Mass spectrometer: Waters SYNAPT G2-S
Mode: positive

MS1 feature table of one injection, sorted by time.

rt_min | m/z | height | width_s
0.13 | 710.176 | 5.2e2 | 5
0.16 | 466.964 | 3.8e2 | 6
0.16 | 112.895 | 6.4e2 | 12
0.16 | 836.193 | 5.4e2 | 5
0.17 | 237.050 | 7.4e2 | 3
0.18 | 800.205 | 4.5e2 | 4
0.18 | 1097.266 | 8.5e2 | 3
0.18 | 132.016 | 5.1e2 | 2
0.18 | 1132.257 | 4.5e2 | 9
0.19 | 876.217 | 5.8e2 | 2
0.19 | 328.999 | 4.4e2 | 7
0.19 | 1099.269 | 4.2e2 | 12
0.19 | 326.954 | 4.1e2 | 9
0.19 | 1098.279 | 5.5e2 | 2
0.20 | 258.269 | 5.1e2 | 2
0.21 | 1056.234 | 8.3e2 | 8
0.21 | 297.136 | 4.0e2 | 10
0.24 | 1057.257 | 5.6e2 | 10
0.24 | 1096.288 | 3.9e2 | 7
0.31 | 948.250 | 7.2e2 | 7
0.32 | 237.058 | 6.9e2 | 4
0.32 | 949.250 | 7.3e2 | 7
0.32 | 501.033 | 4.5e2 | 25
0.32 | 689.168 | 4.3e2 | 29
0.33 | 801.202 | 3.8e2 | 2
0.35 | 107.015 | 5.9e2 | 7
0.36 | 337.092 | 4.6e2 | 7
0.36 | 442.161 | 8.5e2 | 10
0.37 | 212.089 | 5.1e2 | 15
0.37 | 262.053 | 4.2e2 | 6
0.37 | 799.202 | 7.4e2 | 11
0.37 | 762.181 | 7.3e2 | 26
0.42 | 1058.255 | 4.2e2 | 9
0.45 | 273.009 | 4.8e2 | 4
0.45 | 1025.253 | 5.6e2 | 11
0.45 | 1173.289 | 4.6e2 | 5
0.45 | 262.057 | 4.4e2 | 5
0.46 | 1169.279 | 6.5e2 | 6
0.46 | 1131.252 | 6.0e2 | 7
0.46 | 459.460 | 5.7e2 | 2
0.46 | 329.003 | 4.6e2 | 9
0.48 | 983.242 | 6.9e2 | 8
0.48 | 539.146 | 4.7e2 | 6
0.52 | 801.210 | 7.0e2 | 4
0.52 | 152.115 | 7.9e2 | 4
0.52 | 950.230 | 5.5e2 | 10
0.52 | 150.025 | 3.8e2 | 32
0.53 | 337.084 | 6.3e2 | 12
0.53 | 877.221 | 4.9e2 | 10
0.54 | 948.249 | 7.7e2 | 1
0.54 | 1132.259 | 4.7e2 | 15
0.54 | 384.908 | 5.5e2 | 6
0.54 | 710.172 | 5.4e2 | 6
0.54 | 169.140 | 4.0e2 | 9
0.55 | 835.191 | 8.5e2 | 9
0.55 | 240.260 | 6.8e2 | 4
0.55 | 910.219 | 5.7e2 | 4
0.55 | 1129.277 | 3.7e2 | 6
0.55 | 876.220 | 6.2e2 | 16
0.55 | 1128.246 | 5.7e2 | 2
0.56 | 1098.265 | 5.2e2 | 6
0.56 | 1173.282 | 4.1e2 | 17
0.56 | 212.133 | 3.8e2 | 16
0.59 | 447.118 | 4.6e2 | 6
0.62 | 466.964 | 4.4e2 | 7
0.63 | 308.982 | 7.7e2 | 34
0.63 | 178.055 | 4.3e2 | 10
0.63 | 521.964 | 4.1e2 | 7
0.63 | 326.953 | 3.8e2 | 22
0.65 | 445.077 | 4.8e2 | 9
0.65 | 801.206 | 5.8e2 | 15
0.65 | 799.220 | 4.2e2 | 3
0.66 | 984.224 | 6.1e2 | 6
0.66 | 1097.257 | 5.0e2 | 4
0.66 | 362.355 | 4.3e2 | 3
0.66 | 763.182 | 4.1e2 | 25
0.66 | 279.128 | 4.0e2 | 8
0.67 | 1022.263 | 8.0e2 | 2
0.67 | 1170.289 | 7.2e2 | 9
0.67 | 762.190 | 6.1e2 | 3
0.67 | 503.084 | 3.9e2 | 11
0.67 | 326.368 | 3.8e2 | 3
0.68 | 1131.259 | 7.8e2 | 12
0.69 | 1023.262 | 8.4e2 | 10
0.69 | 1095.273 | 8.2e2 | 12
0.69 | 1021.244 | 7.7e2 | 1
0.69 | 950.241 | 7.4e2 | 3
0.69 | 355.057 | 6.3e2 | 18
0.70 | 237.059 | 8.1e2 | 11
0.70 | 875.234 | 6.4e2 | 4
0.70 | 801.218 | 5.2e2 | 9
0.70 | 1172.286 | 5.0e2 | 2
0.70 | 1055.226 | 4.2e2 | 6
0.70 | 948.256 | 5.8e2 | 7
0.70 | 250.070 | 4.4e2 | 10
0.70 | 337.082 | 4.0e2 | 10
0.70 | 136.010 | 3.8e2 | 9
0.70 | 631.085 | 3.7e2 | 24
0.71 | 1169.286 | 5.9e2 | 7
0.71 | 459.457 | 6.0e2 | 16
0.71 | 221.015 | 5.7e2 | 6
0.72 | 1097.278 | 5.1e2 | 7
0.72 | 1097.267 | 7.4e2 | 12
0.72 | 950.232 | 5.5e2 | 7
0.72 | 985.226 | 4.3e2 | 8
0.81 | 614.157 | 5.8e2 | 1
0.82 | 613.160 | 8.1e2 | 3
0.83 | 1131.271 | 6.6e2 | 1
0.84 | 1128.249 | 4.8e2 | 2
0.84 | 459.454 | 4.7e2 | 3
0.84 | 287.084 | 3.8e2 | 4
0.85 | 835.187 | 3.8e2 | 4
0.85 | 251.110 | 4.5e2 | 3
0.85 | 1056.227 | 4.3e2 | 2
0.86 | 223.075 | 7.5e2 | 6
0.86 | 119.015 | 5.2e2 | 1
0.86 | 1129.276 | 4.7e2 | 2
0.86 | 289.081 | 3.8e2 | 4
0.87 | 237.015 | 4.4e2 | 4
0.88 | 1024.246 | 4.2e2 | 4
0.89 | 337.086 | 4.4e2 | 10
0.89 | 1057.241 | 5.5e2 | 6
0.89 | 115.020 | 5.1e2 | 4
0.89 | 984.234 | 4.2e2 | 3
0.93 | 324.954 | 4.9e2 | 3
0.94 | 1058.244 | 4.9e2 | 4
1.00 | 984.240 | 4.5e2 | 5
1.02 | 1097.271 | 7.9e2 | 6
1.02 | 1171.293 | 5.2e2 | 4
1.02 | 297.137 | 4.8e2 | 13
1.03 | 836.203 | 4.6e2 | 10
1.03 | 876.216 | 4.0e2 | 13
1.03 | 1128.268 | 7.4e2 | 1
1.03 | 334.323 | 5.0e2 | 2
1.03 | 329.000 | 3.8e2 | 3
1.04 | 1131.269 | 6.4e2 | 2
1.04 | 537.139 | 6.8e2 | 5
1.04 | 263.101 | 5.4e2 | 3
1.04 | 1128.246 | 4.7e2 | 5
1.04 | 1172.284 | 4.5e2 | 4
1.04 | 874.213 | 4.3e2 | 2
1.04 | 550.604 | 4.0e2 | 7
1.06 | 949.239 | 7.5e2 | 15
1.06 | 688.168 | 5.4e2 | 10
1.06 | 361.081 | 8.7e2 | 16
1.06 | 237.051 | 7.7e2 | 4
1.09 | 947.248 | 7.4e2 | 6
1.09 | 427.060 | 5.4e2 | 9
1.10 | 835.194 | 8.3e2 | 4
1.10 | 463.084 | 4.4e2 | 3
1.10 | 801.214 | 4.2e2 | 4
1.10 | 279.127 | 4.0e2 | 13
1.10 | 951.235 | 3.8e2 | 5
1.10 | 1057.254 | 5.7e2 | 3
1.10 | 1130.247 | 5.7e2 | 2
1.11 | 910.220 | 5.4e2 | 5
1.11 | 455.100 | 4.7e2 | 10
1.11 | 219.008 | 3.8e2 | 1
1.11 | 219.081 | 5.4e2 | 15
1.11 | 107.015 | 4.5e2 | 13
1.12 | 1096.279 | 6.4e2 | 3
1.12 | 471.073 | 4.8e2 | 3
1.12 | 1098.263 | 4.2e2 | 6
1.14 | 113.003 | 7.7e2 | 4
1.14 | 1024.259 | 6.9e2 | 4
1.14 | 62.990 | 4.1e2 | 3
1.15 | 799.212 | 6.9e2 | 4
1.15 | 1095.267 | 6.6e2 | 15
1.15 | 908.202 | 5.5e2 | 5
1.16 | 1130.273 | 4.5e2 | 2
1.16 | 515.515 | 6.6e2 | 3
1.16 | 950.227 | 6.0e2 | 4
1.16 | 1056.260 | 5.3e2 | 3
1.16 | 948.256 | 4.3e2 | 4
1.17 | 93.000 | 8.6e2 | 9
1.17 | 613.156 | 6.4e2 | 2
1.17 | 1170.286 | 4.5e2 | 3
1.17 | 800.218 | 4.0e2 | 5
1.17 | 364.178 | 3.8e2 | 2
1.17 | 762.176 | 4.9e2 | 3
1.17 | 150.023 | 4.1e2 | 1
1.18 | 550.601 | 4.5e2 | 16
1.18 | 250.068 | 4.3e2 | 2
1.18 | 1058.243 | 4.9e2 | 5
1.19 | 875.225 | 8.3e2 | 10
1.19 | 1097.279 | 4.4e2 | 3
1.20 | 1095.271 | 7.1e2 | 7
1.21 | 237.054 | 7.3e2 | 5
1.21 | 1131.267 | 5.8e2 | 5
1.21 | 250.070 | 5.1e2 | 32
1.21 | 349.097 | 4.9e2 | 5
1.21 | 983.243 | 4.8e2 | 4
1.27 | 297.137 | 3.7e2 | 11
1.27 | 1023.240 | 6.3e2 | 4
1.27 | 71.049 | 6.2e2 | 8
1.27 | 445.076 | 4.5e2 | 7
1.28 | 131.050 | 3.8e2 | 2
1.28 | 427.063 | 6.6e2 | 10
1.28 | 459.457 | 6.6e2 | 6
1.28 | 212.089 | 4.2e2 | 7
